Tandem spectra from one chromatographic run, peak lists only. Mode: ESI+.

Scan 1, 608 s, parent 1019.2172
low [<8%] | 337.103 994.715
mid [8-33%] | 989.706 990.202 1015.716 1016.237 1016.734 1017.215
high [>33%] | 1017.699 1019.215

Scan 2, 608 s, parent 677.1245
low [<8%] | 675.448
mid [8-33%] | 338.109 366.140 677.127
high [>33%] | 337.105 365.138

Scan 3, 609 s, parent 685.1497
high [>33%] | 99.081 186.124 233.174 305.878 345.237 389.247 447.292 505.349 563.373 679.464

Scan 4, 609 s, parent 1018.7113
low [<8%] | 87.044 337.104 737.499 990.170 1016.043
mid [8-33%] | 1015.207 1015.712 1016.227 1016.732
high [>33%] | 1018.709

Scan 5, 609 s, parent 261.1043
mid [8-33%] | 210.883 215.887 243.843
high [>33%] | 90.978 105.036 224.190

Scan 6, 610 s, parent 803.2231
low [<8%] | 380.248 783.887 784.220
mid [8-33%] | 117.094 783.547 800.547 800.891 801.233 801.571
high [>33%] | 803.227

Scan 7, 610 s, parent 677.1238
low [<8%] | 338.108 675.453
mid [8-33%] | 366.141 677.127
high [>33%] | 337.106 365.136

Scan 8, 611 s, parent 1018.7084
low [<8%] | 87.046 679.465 795.551 989.694 1014.249 1015.213
mid [8-33%] | 1015.715 1016.237 1016.743
high [>33%] | 1018.706

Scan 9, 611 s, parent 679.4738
low [<8%] | 117.092 677.791
mid [8-33%] | 338.108 366.141 676.790 677.121 677.452
high [>33%] | 337.105 365.137

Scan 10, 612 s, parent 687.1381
low [<8%] | 117.090 175.133 247.831 305.871 389.254 679.467 685.144 685.480
mid [8-33%] | 685.440
high [>33%] | 687.137

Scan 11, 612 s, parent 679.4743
low [<8%] | 338.108 447.294 677.781
mid [8-33%] | 366.139 676.788 677.118 677.403 677.457
high [>33%] | 337.104 365.136

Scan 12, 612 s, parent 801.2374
high [>33%] | 81.031 87.042 291.216 371.241 554.376 622.410 737.513 795.550 799.287 799.571

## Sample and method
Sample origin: Homo sapiens
Instrument: maXis
Preparation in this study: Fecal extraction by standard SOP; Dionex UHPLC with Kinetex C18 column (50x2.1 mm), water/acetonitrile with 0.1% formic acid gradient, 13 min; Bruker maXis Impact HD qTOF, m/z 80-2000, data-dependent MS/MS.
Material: feces
Project: Danone fermentation study
